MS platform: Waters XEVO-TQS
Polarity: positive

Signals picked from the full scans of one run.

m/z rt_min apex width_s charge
228.399 9.02 2.6e7 73 -
216.936 9.02 2.5e7 27 -
248.890 9.02 2.5e7 33 -
248.762 9.02 2.4e7 47 -
249.018 9.02 2.4e7 43 -
217.320 9.02 2.4e7 20 -
217.064 9.02 2.4e7 37 -
228.463 9.02 2.1e7 69 -
216.680 9.02 2.1e7 12 -
216.744 9.02 2.1e7 16 -
285.005 9.02 1.9e7 55 -
249.466 9.02 1.9e7 14 -
375.801 9.02 1.9e7 92 -
248.698 9.02 1.9e7 18 -
285.069 9.02 1.8e7 75 -
284.877 9.02 1.8e7 80 -
248.634 9.02 1.7e7 12 -
228.527 9.02 1.7e7 73 -
285.389 9.02 1.6e7 94 -
217.448 9.02 1.6e7 8 -
138.937 9.02 1.4e7 29 -
271.046 9.02 1.4e7 10 -
139.065 9.02 1.3e7 45 -
227.694 9.06 3.7e7 61 -
249.082 9.06 3.2e7 24 -
228.078 9.06 3.0e7 61 -
227.822 9.06 2.7e7 71 -
249.210 9.06 2.7e7 22 -
227.886 9.06 2.7e7 69 -
248.954 9.06 2.6e7 47 -
249.274 9.06 2.6e7 24 -
248.826 9.06 2.4e7 31 -
217.256 9.06 2.4e7 31 -
249.338 9.06 2.3e7 45 -
249.402 9.06 2.3e7 22 -
376.121 9.06 2.3e7 75 -
216.808 9.06 2.2e7 22 -
216.872 9.06 2.2e7 22 -
376.057 9.06 2.1e7 82 -
375.929 9.06 2.1e7 80 -
285.133 9.06 1.9e7 55 -
421.582 9.06 1.9e7 71 -
173.198 9.06 1.4e7 10 -
216.616 9.06 1.4e7 10 -
128.883 9.06 1.4e7 31 -
58.627 9.06 1.4e7 14 -
129.139 9.06 1.4e7 100 -
405.703 9.06 1.3e7 27 -
392.577 9.09 5.2e7 75 -
376.185 9.09 2.2e7 82 -
375.865 9.09 2.1e7 75 -
482.279 9.09 1.7e7 24 -
188.760 9.09 1.6e7 122 -
150.272 9.09 1.6e7 155 -
58.947 9.09 1.5e7 153 -
139.129 9.09 1.5e7 27 -
129.075 9.09 1.3e7 135 -
408.136 9.13 1.2e8 82 -
391.808 9.13 8.3e7 77 -
372.152 9.13 5.3e7 12 -
436.116 9.13 5.2e7 96 -
436.372 9.13 5.0e7 84 -
372.280 9.13 4.8e7 12 -
372.344 9.13 4.7e7 14 -
372.088 9.13 4.7e7 12 -
372.023 9.13 4.6e7 14 -
372.408 9.13 4.3e7 12 -
372.216 9.13 4.2e7 16 -
371.959 9.13 4.1e7 14 -
371.831 9.13 4.0e7 18 -
371.895 9.13 3.7e7 14 -
371.767 9.13 3.6e7 10 -
397.315 9.13 3.5e7 71 -
372.472 9.13 3.5e7 12 -
372.536 9.13 3.4e7 14 -
371.703 9.13 2.7e7 8 -
372.600 9.13 2.5e7 8 -
376.377 9.13 2.1e7 69 -
376.249 9.13 2.1e7 80 -
129.779 9.13 1.7e7 31 -
498.157 9.13 1.4e7 14 -
375.673 9.13 1.4e7 18 -
408.328 9.16 1.2e8 80 -
407.944 9.16 1.2e8 82 -
407.688 9.16 9.6e7 82 -
408.520 9.16 8.2e7 82 -
435.924 9.16 4.7e7 86 -
375.993 9.16 2.1e7 71 -
375.737 9.16 1.7e7 69 -
406.471 9.16 1.6e7 33 -
129.715 9.16 1.4e7 73 -
392.193 9.19 9.5e7 75 -
391.937 9.19 9.1e7 71 -
392.385 9.19 8.4e7 71 -
392.449 9.19 7.5e7 75 -
506.160 9.19 7.3e7 12 -
506.481 9.19 6.7e7 12 -
412.682 9.19 5.7e7 75 -
506.609 9.19 5.5e7 12 -
344.106 9.19 3.6e7 12 -
344.234 9.19 3.6e7 12 -
344.042 9.19 3.6e7 12 -
344.363 9.19 3.4e7 12 -
344.298 9.19 3.3e7 12 -
343.978 9.19 3.3e7 10 -
344.170 9.19 3.3e7 14 -
343.914 9.19 2.9e7 12 -
344.491 9.19 2.8e7 8 -
343.786 9.19 2.8e7 8 -
344.427 9.19 2.7e7 10 -
130.420 9.19 1.5e7 57 -
432.594 9.23 1.3e8 14 -
432.530 9.23 1.3e8 14 -
432.402 9.23 1.3e8 16 -
432.338 9.23 1.3e8 16 -
432.274 9.23 1.3e8 16 -
432.210 9.23 1.3e8 16 -
432.146 9.23 1.3e8 16 -
432.082 9.23 1.3e8 16 -
432.018 9.23 1.3e8 16 -
431.954 9.23 1.3e8 14 -
431.890 9.23 1.3e8 14 -
431.826 9.23 1.3e8 14 -
432.466 9.23 1.3e8 16 -
392.001 9.23 9.7e7 73 -
392.321 9.23 9.0e7 73 -
506.353 9.23 7.9e7 12 -
506.417 9.23 7.5e7 12 -
506.288 9.23 7.5e7 12 -
391.744 9.23 7.5e7 77 -
506.224 9.23 7.2e7 12 -
506.096 9.23 7.0e7 12 -
391.680 9.23 6.8e7 71 -
506.032 9.23 6.5e7 12 -
392.513 9.23 6.3e7 75 -
505.968 9.23 6.1e7 14 -
413.386 9.23 6.0e7 77 -
506.545 9.23 5.9e7 12 -
505.904 9.23 5.5e7 12 -
505.840 9.23 4.6e7 14 -
506.673 9.23 4.6e7 10 -
415.627 9.23 4.1e7 10 -
397.059 9.23 4.0e7 71 -
397.187 9.23 4.0e7 61 -
396.995 9.23 3.9e7 77 -
505.776 9.23 3.6e7 10 -
396.739 9.23 3.5e7 71 -
506.737 9.23 3.5e7 10 -
506.801 9.23 2.9e7 8 -
506.865 9.23 2.5e7 8 -
397.507 9.23 2.3e7 67 -
506.993 9.23 2.1e7 8 -
453.339 9.23 2.0e7 8 -
342.378 9.23 1.9e7 67 -
342.121 9.23 1.8e7 61 -
480.102 9.23 1.5e7 29 -
341.865 9.23 1.4e7 37 -
432.722 9.26 1.3e8 14 -
432.658 9.26 1.3e8 14 -
432.786 9.26 1.3e8 12 -
431.762 9.26 1.3e8 14 -
432.850 9.26 1.3e8 12 -
432.914 9.26 1.2e8 12 -
433.299 9.26 1.1e8 12 -
433.171 9.26 1.1e8 12 -
433.107 9.26 1.1e8 12 -
431.698 9.26 1.1e8 12 -
408.392 9.26 1.1e8 86 -
433.043 9.26 1.1e8 12 -
432.978 9.26 1.0e8 12 -
433.427 9.26 1.0e8 12 -
433.235 9.26 9.9e7 12 -
433.363 9.26 9.9e7 12 -
433.491 9.26 9.3e7 12 -
415.179 9.26 7.9e7 12 -
433.555 9.26 7.9e7 12 -
415.243 9.26 7.5e7 12 -
415.115 9.26 7.3e7 10 -
414.923 9.26 7.2e7 12 -
415.371 9.26 7.2e7 12 -
415.307 9.26 6.9e7 12 -
415.051 9.26 6.8e7 10 -
433.619 9.26 6.6e7 12 -
414.859 9.26 6.6e7 10 -
415.435 9.26 6.2e7 10 -
414.987 9.26 6.1e7 12 -
433.683 9.26 5.9e7 10 -
414.795 9.26 5.7e7 12 -
415.499 9.26 5.7e7 10 -
415.563 9.26 5.2e7 10 -
437.012 9.26 4.5e7 14 -
433.747 9.26 4.4e7 10 -
437.268 9.26 4.4e7 12 -
437.076 9.26 4.4e7 12 -
437.140 9.26 4.4e7 12 -
436.948 9.26 4.3e7 12 -
414.731 9.26 4.2e7 12 -
436.884 9.26 4.2e7 12 -
437.332 9.26 4.1e7 12 -
436.820 9.26 3.8e7 16 -
